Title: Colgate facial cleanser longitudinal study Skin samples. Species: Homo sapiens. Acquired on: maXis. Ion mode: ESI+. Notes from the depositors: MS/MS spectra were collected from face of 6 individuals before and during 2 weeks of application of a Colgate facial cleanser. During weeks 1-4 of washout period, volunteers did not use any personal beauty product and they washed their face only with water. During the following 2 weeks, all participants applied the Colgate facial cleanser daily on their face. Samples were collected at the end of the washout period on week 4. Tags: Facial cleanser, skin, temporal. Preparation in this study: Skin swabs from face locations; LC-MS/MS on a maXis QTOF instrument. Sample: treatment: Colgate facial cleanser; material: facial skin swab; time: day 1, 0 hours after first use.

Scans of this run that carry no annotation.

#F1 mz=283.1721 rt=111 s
strong (>30%): 283.169
medium (5-30%): 133.084 137.139 187.076 223.090 223.112 235.203 247.119 247.244 266.113

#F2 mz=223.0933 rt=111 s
strong (>30%): 223.096
medium (5-30%): 100.023 159.967 174.075 175.067 176.075 182.983 207.102

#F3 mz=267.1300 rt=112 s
strong (>30%): 267.131
medium (5-30%): 105.069 111.079 120.074 152.110 158.052 164.977 167.088 211.002 255.044

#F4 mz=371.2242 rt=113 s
strong (>30%): 133.084 147.076 371.222
medium (5-30%): 156.079 177.107 195.103 246.102 318.205 327.203 354.210

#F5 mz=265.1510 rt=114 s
strong (>30%): 120.078 265.152
medium (5-30%): 84.078 109.067 162.085 166.085 223.087 228.133 229.094 247.241

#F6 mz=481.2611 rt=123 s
strong (>30%): 481.260
medium (5-30%): 139.038 167.070 185.080 281.105 291.085
weak (<5%): 190.103 197.079 209.079 263.080

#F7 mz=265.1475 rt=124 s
strong (>30%): 265.143
medium (5-30%): 86.098 130.049 148.063 161.096 166.092 193.102 201.121 203.103 247.128

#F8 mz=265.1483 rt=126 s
strong (>30%): 265.150
medium (5-30%): 117.068 130.054 133.048 166.084 177.052 203.101 206.122 210.110 221.141

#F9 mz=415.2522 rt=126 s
strong (>30%): 133.088 177.115 415.254
medium (5-30%): 89.056 175.097 184.076 221.140 281.100 283.170 328.207

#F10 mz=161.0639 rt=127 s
strong (>30%): 117.037 140.049 161.063
medium (5-30%): 97.968 99.045 143.000 143.068 145.020

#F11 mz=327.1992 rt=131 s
strong (>30%): 327.198
medium (5-30%): 89.057 133.086 177.109 221.138 283.177 325.163
weak (<5%): 120.081 135.083 178.111

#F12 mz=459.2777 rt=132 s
strong (>30%): 133.086 459.282
medium (5-30%): 76.036 83.049 111.049 183.109 219.121 229.147 251.091 309.187

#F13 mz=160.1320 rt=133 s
strong (>30%): 86.100
medium (5-30%): 96.093 97.063 128.950 129.028

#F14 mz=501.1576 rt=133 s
strong (>30%): 89.062 133.090 134.087 156.076 177.115 221.138 233.080 275.079 291.086 317.093

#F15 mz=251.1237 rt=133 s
strong (>30%): 251.121
medium (5-30%): 95.090 104.109 132.103 165.102 185.082 202.101 235.045 236.091 245.186

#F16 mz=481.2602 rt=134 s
strong (>30%): 185.096 209.090 227.105 251.139 281.121 317.140
medium (5-30%): 194.072 195.075 281.089 299.099

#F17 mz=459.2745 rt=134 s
strong (>30%): 89.056 133.082 177.116 221.142
medium (5-30%): 110.058 139.121 155.079 246.112 331.072 371.203

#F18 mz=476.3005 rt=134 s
strong (>30%): 185.081 209.084 281.105 459.286
medium (5-30%): 133.088 221.087 227.098 299.116 311.116 460.283

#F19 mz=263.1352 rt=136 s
strong (>30%): 116.073 263.137
medium (5-30%): 120.079 161.059 166.077 218.155 223.093 227.140 246.116 247.141

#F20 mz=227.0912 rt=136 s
strong (>30%): 125.097 137.069 149.130 163.018 167.063 179.127 191.180 195.077 209.068 209.098

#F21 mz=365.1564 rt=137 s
strong (>30%): 363.160 365.156
weak (<5%): 84.076 143.112 167.067 176.006 225.107 239.082 249.073 305.157

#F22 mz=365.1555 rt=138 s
strong (>30%): 363.167
medium (5-30%): 211.077 305.164 363.073

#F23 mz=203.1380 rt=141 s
strong (>30%): 203.136
medium (5-30%): 84.041 120.078 129.097 157.008 169.088 187.099
weak (<5%): 176.009

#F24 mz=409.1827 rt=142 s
strong (>30%): 409.183
medium (5-30%): 195.063 370.126 407.185
weak (<5%): 151.035 233.105 254.124 261.148 282.963 373.109

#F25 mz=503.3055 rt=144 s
strong (>30%): 133.084 503.309
medium (5-30%): 131.072 177.110 221.138 265.160 283.181 327.202 340.162 459.283

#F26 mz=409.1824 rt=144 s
strong (>30%): 409.184
medium (5-30%): 109.028 129.102 407.192
weak (<5%): 151.147 194.049 219.131 228.098 233.070 349.184

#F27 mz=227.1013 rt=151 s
strong (>30%): 99.078 109.099 153.095 157.127 177.053 183.073 184.102 205.083 207.061 227.105

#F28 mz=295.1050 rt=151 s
strong (>30%): 133.049 277.090
medium (5-30%): 110.071 115.036 145.046 156.078 159.007 241.078 250.154 259.079

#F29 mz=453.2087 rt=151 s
strong (>30%): 451.210 453.208
medium (5-30%): 209.112
weak (<5%): 155.080 171.116 199.103 253.082 267.156 303.097 323.168

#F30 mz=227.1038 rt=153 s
strong (>30%): 227.106
medium (5-30%): 127.078 149.057 168.141 182.022 183.081 189.041 191.176 192.146 206.093
